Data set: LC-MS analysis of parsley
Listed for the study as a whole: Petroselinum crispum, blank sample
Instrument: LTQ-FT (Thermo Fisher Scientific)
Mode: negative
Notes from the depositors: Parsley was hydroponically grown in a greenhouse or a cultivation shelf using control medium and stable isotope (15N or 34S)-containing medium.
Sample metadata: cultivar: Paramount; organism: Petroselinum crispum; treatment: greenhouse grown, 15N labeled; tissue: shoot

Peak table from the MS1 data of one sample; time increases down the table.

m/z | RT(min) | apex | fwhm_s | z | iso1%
549.1665 | 20.44 | 7.5e4 | 16 | 1 | 18
503.1613 | 20.44 | 5.3e4 | 16 | 1 | 17
643.1719 | 20.44 | 3.2e4 | 40 | 1 | 24
297.1192 | 20.60 | 6.7e4 | 13 | 1 | 9
343.1246 | 20.60 | 5.4e4 | 12 | 1 | 9
603.1775 | 20.65 | 4.2e4 | 15 | 1 | 21
563.1830 | 20.65 | 4.1e4 | 10 | 1 | 21
519.1568 | 20.65 | 3.3e4 | 10 | 1 | 15
647.1523 | 20.68 | 7.2e4 | 6 | 1 | 18
943.2777 | 20.68 | 2.8e4 | 6 | - | -
575.1318 | 20.68 | 2.0e4 | 6 | - | -
635.2042 | 20.68 | 1.8e4 | 9 | - | -
675.1617 | 20.68 | 1.7e4 | 12 | - | -
915.2675 | 20.72 | 5.0e4 | 6 | 1 | 45
618.1453 | 20.72 | 4.0e4 | 8 | - | -
669.0805 | 20.72 | 3.8e4 | 11 | 1 | 21
573.1421 | 20.72 | 3.1e4 | 6 | - | -
431.1772 | 20.72 | 2.9e4 | 8 | - | -
929.2467 | 20.72 | 2.9e4 | 8 | - | -
737.2351 | 20.72 | 2.7e4 | 8 | 1 | 29
308.0708 | 20.72 | 2.6e4 | 8 | - | -
661.1154 | 20.72 | 2.5e4 | 6 | - | -
441.0888 | 20.72 | 2.5e4 | 8 | 1 | 18
263.0672 | 20.72 | 2.2e4 | 8 | - | -
751.1623 | 20.72 | 1.9e4 | 8 | - | -
475.1670 | 20.75 | 2.0e4 | 11 | 1 | 19
191.0192 | 21.02 | 2.3e4 | 9 | 1 | 6
421.0023 | 21.07 | 3.2e4 | 21 | 1 | 11
191.0196 | 21.07 | 2.5e4 | 20 | 1 | 6
191.0200 | 21.12 | 2.3e4 | 18 | 1 | 6
295.1034 | 21.38 | 3.3e4 | 22 | 1 | 9
387.1142 | 22.68 | 2.2e4 | 13 | 1 | 14
617.1259 | 23.28 | 7.8e4 | 23 | 1 | 18
616.1293 | 23.28 | 1.6e4 | 23 | - | -
661.1821 | 24.88 | 5.0e4 | 48 | 1 | 25
389.1089 | 25.41 | 2.5e4 | 74 | 1 | 20
473.1331 | 25.51 | 3.1e4 | 14 | 1 | 16
685.1821 | 25.55 | 9.5e4 | 27 | 1 | 26
645.1880 | 25.55 | 4.0e4 | 60 | 1 | 25
359.0985 | 25.55 | 1.7e4 | 14 | 1 | 14
363.1661 | 25.69 | 1.7e4 | 11 | - | -
540.1006 | 25.78 | 3.0e4 | 65 | - | -
483.0793 | 25.78 | 1.9e4 | 59 | 1 | 16
477.1249 | 25.78 | 1.9e4 | 73 | 1 | 19
387.0933 | 25.91 | 5.6e4 | 13 | 1 | 14
363.1661 | 25.96 | 2.0e4 | 21 | 1 | 15
479.1770 | 25.96 | 1.7e4 | 43 | 1 | 20
339.1297 | 26.04 | 4.9e4 | 13 | 1 | 12
385.1353 | 26.04 | 3.6e4 | 13 | 1 | 16
421.1352 | 26.22 | 3.9e4 | 45 | 1 | 16
439.1457 | 26.22 | 1.9e4 | 22 | 1 | 18
375.1298 | 26.22 | 1.7e4 | 22 | 1 | 17
393.1766 | 26.49 | 3.3e4 | 16 | 1 | 15
357.1403 | 26.68 | 2.1e4 | 14 | 1 | 11
309.1192 | 26.77 | 3.6e4 | 34 | 1 | 12
541.2136 | 26.86 | 3.2e4 | 21 | 1 | 18
389.1090 | 26.90 | 6.2e4 | 16 | 1 | 15
483.0793 | 26.94 | 3.1e4 | 13 | 1 | 14
363.1661 | 26.94 | 2.8e4 | 16 | 1 | 17
393.1767 | 26.94 | 2.0e4 | 13 | 1 | 13
397.1352 | 27.03 | 2.4e4 | 23 | - | -
540.1006 | 27.11 | 6.9e4 | 13 | - | -
591.2140 | 27.15 | 2.3e4 | 20 | 1 | 23
421.1351 | 27.20 | 9.6e4 | 13 | 1 | 14
671.2400 | 27.20 | 4.4e4 | 13 | 1 | 26
375.1298 | 27.20 | 3.9e4 | 13 | 1 | 13
477.1250 | 27.28 | 3.9e4 | 13 | 1 | 21
410.1750 | 27.28 | 3.1e4 | 31 | - | -
391.1611 | 27.41 | 1.7e4 | 16 | 1 | 19
659.2763 | 27.46 | 4.5e4 | 44 | 1 | 29
591.2141 | 27.46 | 2.1e4 | 13 | 1 | 22
691.2662 | 27.46 | 1.6e4 | 26 | 1 | 23
397.1353 | 27.54 | 3.3e4 | 15 | 1 | 16
511.2034 | 27.63 | 2.7e4 | 13 | 1 | 22
410.1751 | 27.79 | 3.7e4 | 30 | - | -
237.0442 | 27.79 | 3.2e4 | 20 | 1 | 9
713.2459 | 27.79 | 2.9e4 | 20 | 1 | 30
363.1662 | 27.79 | 2.5e4 | 23 | - | -
507.1722 | 27.79 | 2.4e4 | 15 | 1 | 26
351.1429 | 27.79 | 2.0e4 | 13 | - | -
681.1736 | 27.83 | 5.8e4 | 18 | 1 | 25
349.0731 | 27.83 | 3.1e4 | 33 | 1 | 12
601.2173 | 27.83 | 2.0e4 | 20 | 1 | 21
395.1561 | 27.92 | 5.5e4 | 23 | 1 | 14
429.1073 | 27.92 | 1.8e4 | 15 | 1 | 15
839.2843 | 27.96 | 3.7e4 | 18 | 1 | 35
441.1615 | 28.00 | 6.2e4 | 23 | 1 | 15
327.1299 | 28.05 | 3.0e4 | 15 | 1 | 11
391.1612 | 28.09 | 2.0e4 | 15 | 1 | 15
887.2504 | 28.21 | 9.5e4 | 12 | 1 | 35
681.1734 | 28.21 | 5.4e4 | 12 | 1 | 22
891.2786 | 28.21 | 4.8e4 | 14 | 1 | 30
805.2796 | 28.21 | 3.5e4 | 14 | 1 | 34
237.0442 | 28.21 | 2.1e4 | 14 | - | -
407.1560 | 28.29 | 5.2e4 | 25 | - | -
311.1350 | 28.33 | 2.2e4 | 17 | 1 | 13
411.1873 | 28.37 | 2.8e4 | 24 | 1 | 16
361.1506 | 28.54 | 5.4e4 | 13 | 1 | 15
479.1771 | 28.58 | 2.2e4 | 15 | 1 | 18
535.1669 | 28.58 | 1.8e4 | 18 | 1 | 21
421.1353 | 28.62 | 4.7e4 | 15 | 1 | 17
461.1301 | 28.67 | 3.0e4 | 12 | 1 | 21
481.1927 | 28.71 | 5.8e4 | 18 | 1 | 17
773.3441 | 28.71 | 1.7e4 | 15 | 1 | 36
493.1562 | 28.79 | 6.3e4 | 15 | 1 | 18
565.1775 | 28.79 | 2.6e4 | 12 | 1 | 20
429.1403 | 28.79 | 1.8e4 | 12 | 1 | 18
399.1508 | 28.83 | 2.4e4 | 12 | - | -
401.1665 | 28.87 | 4.2e4 | 13 | 1 | 16
459.1719 | 28.87 | 2.6e4 | 15 | 1 | 19
413.1665 | 28.87 | 2.4e4 | 15 | 1 | 17
323.1350 | 28.92 | 2.5e4 | 30 | 1 | 17
389.1090 | 28.96 | 2.2e4 | 10 | 1 | 14
381.1767 | 29.00 | 7.5e4 | 15 | 1 | 15
493.1926 | 29.00 | 4.3e4 | 13 | 1 | 20
611.2192 | 29.00 | 2.3e4 | 13 | 1 | 29
453.1979 | 29.00 | 1.7e4 | 15 | 1 | 18
363.1661 | 29.05 | 5.5e4 | 18 | 1 | 15
393.1767 | 29.09 | 2.1e4 | 21 | 1 | 17
511.2034 | 29.09 | 1.7e4 | 31 | 1 | 26
553.1778 | 29.13 | 2.9e4 | 21 | 1 | 23
507.1721 | 29.13 | 2.6e4 | 23 | 1 | 26
353.1453 | 29.17 | 9.2e4 | 15 | 1 | 12
399.1508 | 29.17 | 7.1e4 | 13 | 1 | 13
471.1721 | 29.17 | 2.0e4 | 85 | 1 | 20
443.1771 | 29.22 | 2.3e4 | 41 | 1 | 19
397.1717 | 29.22 | 2.2e4 | 31 | 1 | 16
439.1458 | 29.30 | 3.4e4 | 33 | 1 | 18
301.0931 | 29.30 | 2.7e4 | 18 | 1 | 13
347.0985 | 29.30 | 2.7e4 | 15 | 1 | 12
347.1115 | 29.30 | 1.7e4 | 18 | 1 | 16
391.1610 | 29.38 | 5.0e4 | 15 | 1 | 18
409.1352 | 29.51 | 9.0e4 | 13 | 1 | 14
513.2189 | 29.51 | 5.1e4 | 23 | 1 | 23
467.2135 | 29.51 | 1.8e4 | 20 | 1 | 21
395.1560 | 29.55 | 2.4e4 | 15 | 1 | 16
441.1614 | 29.55 | 2.3e4 | 30 | 1 | 22
411.1874 | 29.55 | 1.9e4 | 30 | 1 | 19
463.1094 | 29.63 | 2.8e4 | 15 | 1 | 17
409.1352 | 29.80 | 8.4e4 | 20 | - | -
455.1771 | 29.80 | 4.7e4 | 30 | 1 | 21
361.1506 | 29.84 | 4.4e4 | 15 | 1 | 15
661.2346 | 29.89 | 2.5e4 | 18 | 1 | 29
449.1666 | 29.89 | 1.8e4 | 35 | 1 | 22
473.1877 | 29.89 | 1.8e4 | 28 | - | -
381.1534 | 29.93 | 6.4e4 | 25 | 1 | 13
323.1350 | 29.93 | 2.3e4 | 28 | 1 | 19
345.0828 | 29.97 | 5.6e4 | 18 | 1 | 12
599.1616 | 29.97 | 4.8e4 | 13 | 1 | 25
377.1455 | 30.06 | 2.4e4 | 18 | 1 | 16
449.2029 | 30.10 | 6.4e4 | 15 | 1 | 18
433.1353 | 30.10 | 5.9e4 | 15 | 1 | 16
341.1455 | 30.10 | 4.1e4 | 20 | 1 | 9
405.1404 | 30.10 | 3.3e4 | 40 | 1 | 15
479.1407 | 30.10 | 2.8e4 | 15 | 1 | 19
775.1421 | 30.14 | 4.3e4 | 35 | - | -
541.2137 | 30.18 | 6.9e4 | 53 | 1 | 20
353.1454 | 30.18 | 5.9e4 | 20 | 1 | 14
409.1716 | 30.18 | 5.7e4 | 20 | - | -
399.1509 | 30.18 | 4.5e4 | 15 | 1 | 17
495.2083 | 30.18 | 3.3e4 | 28 | 1 | 22
521.1877 | 30.18 | 3.3e4 | 30 | 1 | 22
363.1661 | 30.22 | 2.6e4 | 10 | - | -
313.0963 | 30.22 | 1.6e4 | 15 | 1 | 12
549.1464 | 30.26 | 1.9e4 | 42 | 1 | 24
323.1170 | 30.26 | 1.7e4 | 18 | - | -
379.1612 | 30.31 | 2.8e4 | 49 | 1 | 15
561.1857 | 30.39 | 6.6e4 | 25 | 1 | 22
381.1769 | 30.52 | 6.6e4 | 15 | 1 | 17
395.1563 | 30.52 | 1.8e4 | 32 | - | -
715.3029 | 30.56 | 3.9e4 | 27 | 1 | 37
877.3554 | 30.60 | 4.5e4 | 14 | 1 | 34
473.1879 | 30.60 | 2.1e4 | 22 | - | -
709.2927 | 30.60 | 2.0e4 | 14 | 1 | 23
481.1932 | 30.60 | 1.7e4 | 22 | 1 | 17
813.3398 | 30.60 | 1.7e4 | 17 | 1 | 35
719.2804 | 30.64 | 2.8e4 | 19 | 1 | 31
727.3394 | 30.64 | 2.3e4 | 14 | 1 | 34
945.3086 | 30.64 | 1.7e4 | 14 | 1 | 44
673.2930 | 30.68 | 7.8e4 | 17 | 1 | 24
445.1387 | 30.68 | 5.5e4 | 19 | 1 | 15
355.1071 | 30.68 | 3.7e4 | 29 | 1 | 13
399.1332 | 30.68 | 3.2e4 | 19 | 1 | 15
809.3112 | 30.68 | 2.3e4 | 12 | 1 | 36
1159.4680 | 30.68 | 2.3e4 | 12 | 1 | 62
583.2742 | 30.71 | 5.2e4 | 31 | 1 | 25
831.2582 | 30.71 | 3.3e4 | 12 | 1 | 36
787.2329 | 30.71 | 2.3e4 | 16 | 1 | 35
381.1226 | 30.71 | 2.1e4 | 22 | 1 | 19
371.1562 | 30.76 | 2.9e4 | 9 | 1 | 10
511.2037 | 30.79 | 3.4e4 | 29 | 1 | 18
445.1929 | 30.83 | 7.3e4 | 14 | 1 | 16
377.1457 | 30.83 | 3.1e4 | 16 | 1 | 16
389.1456 | 30.83 | 2.2e4 | 12 | 1 | 18
495.2085 | 30.87 | 8.4e4 | 16 | 1 | 19
309.1194 | 30.87 | 6.0e4 | 26 | 1 | 12
895.3078 | 30.87 | 3.8e4 | 19 | 1 | 47
375.1663 | 30.87 | 2.6e4 | 9 | - | -
683.2898 | 30.87 | 2.1e4 | 12 | 1 | 24
741.2451 | 30.91 | 7.2e4 | 21 | 1 | 31
927.3347 | 30.91 | 5.0e4 | 19 | 1 | 39
715.3154 | 30.91 | 2.5e4 | 9 | 1 | 31
219.1008 | 30.95 | 3.5e4 | 16 | 1 | 6
783.2557 | 30.99 | 7.6e4 | 16 | 1 | 30
1159.3216 | 30.99 | 2.1e4 | 14 | 1 | 52
747.1983 | 31.03 | 8.0e4 | 12 | 1 | 28
315.0724 | 31.03 | 5.9e4 | 16 | 1 | 12
711.2350 | 31.03 | 4.5e4 | 14 | 1 | 32
881.2923 | 31.03 | 2.2e4 | 14 | 1 | 43
501.2192 | 31.07 | 1.9e4 | 26 | 1 | 20
337.1506 | 31.18 | 4.2e4 | 23 | 1 | 15
507.2086 | 31.22 | 5.2e4 | 16 | 1 | 21
461.2031 | 31.22 | 2.5e4 | 16 | 1 | 22
715.3031 | 31.22 | 1.7e4 | 21 | - | -
341.0914 | 31.26 | 4.5e4 | 28 | 1 | 13
279.1089 | 31.26 | 4.3e4 | 25 | 1 | 10
469.1929 | 31.26 | 3.9e4 | 16 | 1 | 26
449.1668 | 31.26 | 2.3e4 | 25 | - | -
423.1875 | 31.26 | 2.3e4 | 16 | 1 | 17
643.2821 | 31.26 | 2.1e4 | 25 | 1 | 25
523.2034 | 31.30 | 4.9e4 | 50 | 1 | 24
525.2193 | 31.33 | 5.4e4 | 18 | 1 | 20
825.3394 | 31.41 | 2.6e4 | 14 | 1 | 33
773.3443 | 31.41 | 2.2e4 | 14 | 1 | 34
951.2970 | 31.45 | 5.2e4 | 27 | 1 | 42
391.1248 | 31.45 | 2.2e4 | 17 | 1 | 21
705.2642 | 31.45 | 2.1e4 | 23 | 1 | 26
693.2606 | 31.49 | 2.6e4 | 12 | 1 | 39
817.2433 | 31.49 | 1.7e4 | 21 | 1 | 36
533.1514 | 31.53 | 7.9e4 | 28 | 1 | 21
487.1460 | 31.53 | 2.8e4 | 28 | 1 | 23
325.0932 | 31.53 | 2.3e4 | 12 | 1 | 14
407.1562 | 31.53 | 2.0e4 | 31 | 1 | 21
963.2970 | 31.57 | 2.7e4 | 24 | 1 | 42
457.1928 | 31.61 | 7.2e4 | 17 | 1 | 17
411.1874 | 31.61 | 5.9e4 | 17 | 1 | 19
451.2187 | 31.61 | 2.1e4 | 19 | 1 | 22
741.2815 | 31.61 | 2.0e4 | 15 | 1 | 25
513.1828 | 31.61 | 1.6e4 | 24 | - | -
887.3390 | 31.66 | 3.3e4 | 17 | 1 | 34
887.3026 | 31.69 | 6.1e4 | 13 | 1 | 33
805.2401 | 31.69 | 2.2e4 | 22 | 1 | 42
375.0935 | 31.77 | 2.6e4 | 22 | 1 | 15
402.0866 | 31.77 | 1.9e4 | 32 | 1 | 20
741.2448 | 31.82 | 3.9e4 | 19 | 1 | 34
659.1827 | 31.82 | 3.0e4 | 15 | 1 | 27
413.1666 | 31.82 | 1.6e4 | 17 | 1 | 16
597.2035 | 31.90 | 3.7e4 | 24 | 1 | 27
823.3078 | 31.94 | 4.8e4 | 22 | 1 | 32
873.2870 | 31.98 | 1.6e4 | 15 | 1 | 40
527.1539 | 32.02 | 2.5e4 | 20 | 1 | 27
501.1251 | 32.02 | 2.0e4 | 20 | 1 | 17
449.2030 | 32.06 | 5.0e4 | 17 | 1 | 21
379.1611 | 32.10 | 2.9e4 | 22 | 1 | 18
895.2344 | 32.26 | 3.9e4 | 12 | 1 | 35
909.2504 | 32.26 | 2.1e4 | 14 | 1 | 41
623.1779 | 32.38 | 1.8e4 | 17 | 1 | 28
367.1611 | 32.42 | 3.7e4 | 17 | 1 | 13
395.1561 | 32.42 | 2.8e4 | 34 | - | -
373.1141 | 32.42 | 2.3e4 | 12 | 1 | 16
509.1878 | 32.42 | 1.7e4 | 24 | 1 | 23
363.1661 | 32.47 | 3.0e4 | 12 | 1 | 13
385.1538 | 32.47 | 2.3e4 | 15 | 1 | 17
441.1615 | 32.47 | 2.2e4 | 17 | 1 | 17
409.1717 | 32.51 | 3.7e4 | 22 | 1 | 18
605.2119 | 32.55 | 4.5e4 | 20 | 1 | 23
529.1233 | 32.59 | 3.9e4 | 22 | 1 | 19
511.1128 | 32.59 | 3.1e4 | 24 | 1 | 16
485.1335 | 32.59 | 2.3e4 | 22 | 1 | 13
377.1455 | 32.63 | 2.6e4 | 27 | 1 | 19
519.1357 | 32.63 | 1.7e4 | 27 | 1 | 23
409.1203 | 32.67 | 4.2e4 | 24 | 1 | 14
563.1254 | 32.67 | 3.1e4 | 27 | 1 | 30
477.1980 | 32.67 | 3.0e4 | 27 | 1 | 25
627.1566 | 32.71 | 3.2e4 | 24 | 1 | 29
431.1197 | 32.71 | 2.1e4 | 31 | 1 | 23
475.1095 | 32.71 | 1.8e4 | 26 | 1 | 23
571.1801 | 32.79 | 2.9e4 | 12 | 1 | 23
507.2086 | 32.83 | 6.2e4 | 17 | 1 | 21
815.3185 | 32.83 | 2.6e4 | 15 | 1 | 41
461.2030 | 32.83 | 2.6e4 | 15 | 1 | 23
377.1820 | 32.83 | 1.7e4 | 17 | 1 | 23
485.1851 | 32.87 | 3.7e4 | 21 | 1 | 19
725.2511 | 32.95 | 2.1e4 | 14 | 1 | 31
449.1668 | 32.99 | 7.6e4 | 29 | 1 | 18
360.1020 | 32.99 | 3.0e4 | 9 | - | -
551.1908 | 32.99 | 2.1e4 | 16 | 1 | 28
655.2012 | 32.99 | 1.8e4 | 21 | 1 | 32
795.3287 | 33.03 | 4.8e4 | 19 | 1 | 33
467.1596 | 33.03 | 2.6e4 | 26 | 1 | 19
343.1037 | 33.03 | 2.3e4 | 9 | - | -
525.2193 | 33.07 | 9.1e4 | 19 | - | -
405.1769 | 33.07 | 7.6e4 | 24 | 1 | 16
729.2817 | 33.07 | 5.3e4 | 14 | 1 | 36
451.1824 | 33.07 | 4.6e4 | 28 | 1 | 19
479.2138 | 33.07 | 3.0e4 | 19 | 1 | 24
345.1558 | 33.07 | 2.6e4 | 21 | 1 | 16
565.1333 | 33.07 | 2.0e4 | 14 | 1 | 26
479.1773 | 33.11 | 7.0e4 | 24 | 1 | 21
609.1466 | 33.11 | 3.5e4 | 19 | 1 | 31
839.3184 | 33.11 | 3.1e4 | 17 | 1 | 43
809.2721 | 33.15 | 3.2e4 | 19 | 1 | 33
597.2038 | 33.15 | 3.0e4 | 33 | 1 | 25
569.2091 | 33.15 | 2.9e4 | 21 | 1 | 22
883.3086 | 33.15 | 1.8e4 | 17 | 1 | 47
343.1037 | 33.19 | 2.6e4 | 10 | 1 | 16
539.1621 | 33.19 | 2.2e4 | 21 | 1 | 21
707.2763 | 33.23 | 9.9e4 | 14 | 1 | 29
405.1041 | 33.23 | 7.1e4 | 21 | 1 | 13
325.0965 | 33.34 | 3.0e4 | 22 | 1 | 13
783.2554 | 33.34 | 2.2e4 | 17 | 1 | 30
469.1929 | 33.42 | 5.2e4 | 22 | 1 | 20
771.3285 | 33.51 | 3.6e4 | 26 | 1 | 35
925.2821 | 33.51 | 3.3e4 | 17 | 1 | 41
417.1095 | 33.51 | 3.2e4 | 19 | 1 | 19
841.2662 | 33.51 | 1.9e4 | 15 | 1 | 34
405.1405 | 33.51 | 1.7e4 | 22 | 1 | 16
783.2920 | 33.51 | 1.6e4 | 22 | 1 | 39
549.1829 | 33.59 | 2.7e4 | 24 | 1 | 21
903.3343 | 33.59 | 2.4e4 | 19 | 1 | 45
873.3237 | 33.59 | 2.3e4 | 19 | 1 | 37
903.3701 | 33.63 | 6.6e4 | 14 | 1 | 39
843.3133 | 33.63 | 2.2e4 | 19 | 1 | 38
725.2142 | 33.63 | 2.0e4 | 40 | 1 | 32
884.3444 | 33.63 | 1.8e4 | 11 | 2 | 86
947.3592 | 33.63 | 1.7e4 | 14 | 1 | 42
479.2136 | 33.66 | 5.1e4 | 16 | 1 | 22
377.1455 | 33.66 | 4.6e4 | 9 | - | -
791.3183 | 33.66 | 4.5e4 | 14 | 1 | 34
569.2089 | 33.66 | 2.4e4 | 19 | 1 | 29
465.1617 | 33.70 | 4.6e4 | 21 | 1 | 17
419.1561 | 33.70 | 2.5e4 | 18 | 1 | 14
801.3028 | 33.70 | 1.7e4 | 16 | 1 | 36
599.1983 | 33.70 | 1.7e4 | 35 | 1 | 32
367.1611 | 33.74 | 7.3e4 | 16 | 1 | 12
413.1666 | 33.74 | 5.3e4 | 16 | 1 | 13
539.1983 | 33.74 | 4.5e4 | 21 | 1 | 23
503.1671 | 33.74 | 2.3e4 | 14 | 1 | 18
793.1224 | 33.78 | 2.5e4 | 32 | - | -
421.1719 | 33.78 | 1.8e4 | 37 | 1 | 19
377.1455 | 33.82 | 8.9e4 | 14 | 1 | 15
377.1819 | 33.82 | 2.0e4 | 30 | 1 | 21
645.2612 | 33.86 | 8.1e4 | 16 | 1 | 24
727.3025 | 33.86 | 1.7e4 | 14 | 1 | 33
489.1616 | 33.89 | 2.0e4 | 18 | 1 | 20
809.3081 | 33.89 | 1.8e4 | 28 | 1 | 33
487.1460 | 33.93 | 2.8e4 | 23 | 1 | 24
595.2607 | 33.97 | 6.9e4 | 16 | 1 | 28
549.2556 | 33.97 | 1.9e4 | 14 | 1 | 31
489.2192 | 33.97 | 1.7e4 | 21 | 1 | 25
649.2381 | 34.01 | 2.4e4 | 17 | 1 | 24
495.2085 | 34.01 | 2.3e4 | 21 | 1 | 25
535.2035 | 34.01 | 2.2e4 | 14 | 1 | 21
881.3284 | 34.09 | 2.5e4 | 22 | 1 | 39
739.2661 | 34.09 | 2.3e4 | 19 | 1 | 28
619.1881 | 34.09 | 1.7e4 | 29 | 1 | 39
909.3234 | 34.13 | 6.7e4 | 15 | 1 | 38
579.1570 | 34.13 | 2.3e4 | 27 | - | -
621.2403 | 34.13 | 2.3e4 | 15 | 1 | 32
369.1769 | 34.17 | 5.3e4 | 19 | 1 | 16
855.3136 | 34.17 | 3.7e4 | 19 | 1 | 41
853.3343 | 34.17 | 3.6e4 | 19 | 1 | 35
323.1715 | 34.17 | 2.4e4 | 19 | 1 | 19
467.1330 | 34.17 | 1.8e4 | 22 | 1 | 22
299.1140 | 34.21 | 2.6e4 | 22 | 1 | 22
345.1193 | 34.25 | 6.6e4 | 19 | 1 | 15
747.2346 | 34.25 | 2.3e4 | 12 | 1 | 36
541.2502 | 34.29 | 4.4e4 | 14 | 1 | 23
591.1931 | 34.29 | 2.3e4 | 19 | 1 | 25
495.2448 | 34.29 | 1.8e4 | 14 | 1 | 19
315.0724 | 34.33 | 7.1e4 | 32 | 1 | 14
521.1877 | 34.37 | 5.9e4 | 22 | 1 | 20
429.1799 | 34.41 | 8.9e4 | 14 | 1 | 13
577.1777 | 34.41 | 5.6e4 | 19 | 1 | 24
817.2039 | 34.41 | 4.5e4 | 12 | 1 | 33
411.1694 | 34.41 | 4.3e4 | 14 | 1 | 15
475.1856 | 34.41 | 3.5e4 | 14 | 1 | 18
481.1929 | 34.41 | 2.8e4 | 17 | 1 | 23
481.1354 | 34.41 | 1.9e4 | 29 | 1 | 24
771.1981 | 34.45 | 6.0e4 | 12 | 1 | 30
593.1514 | 34.45 | 3.0e4 | 14 | 1 | 25
323.1350 | 34.45 | 2.0e4 | 10 | 1 | 12
407.1561 | 34.49 | 4.0e4 | 36 | 1 | 16
395.1925 | 34.49 | 2.6e4 | 12 | 1 | 16
879.3531 | 34.49 | 2.0e4 | 14 | 1 | 39
379.1612 | 34.57 | 7.0e4 | 18 | 1 | 12
425.1668 | 34.57 | 6.5e4 | 13 | 1 | 16
829.3345 | 34.60 | 6.6e4 | 13 | 1 | 37
689.2696 | 34.60 | 3.0e4 | 13 | 1 | 30
487.1461 | 34.60 | 2.6e4 | 29 | - | -
773.3085 | 34.60 | 1.9e4 | 13 | 1 | 34
765.2459 | 34.64 | 3.7e4 | 18 | 1 | 38
507.2088 | 34.64 | 3.1e4 | 17 | 1 | 22
207.0334 | 34.64 | 2.2e4 | 22 | - | -
881.2926 | 34.64 | 1.9e4 | 20 | 1 | 38
583.2613 | 34.64 | 1.8e4 | 18 | 1 | 28
383.1021 | 34.68 | 4.2e4 | 24 | 1 | 14
837.2670 | 34.68 | 3.9e4 | 15 | 1 | 39
833.2753 | 34.68 | 2.9e4 | 18 | 1 | 36
451.1825 | 34.68 | 2.4e4 | 22 | 1 | 23
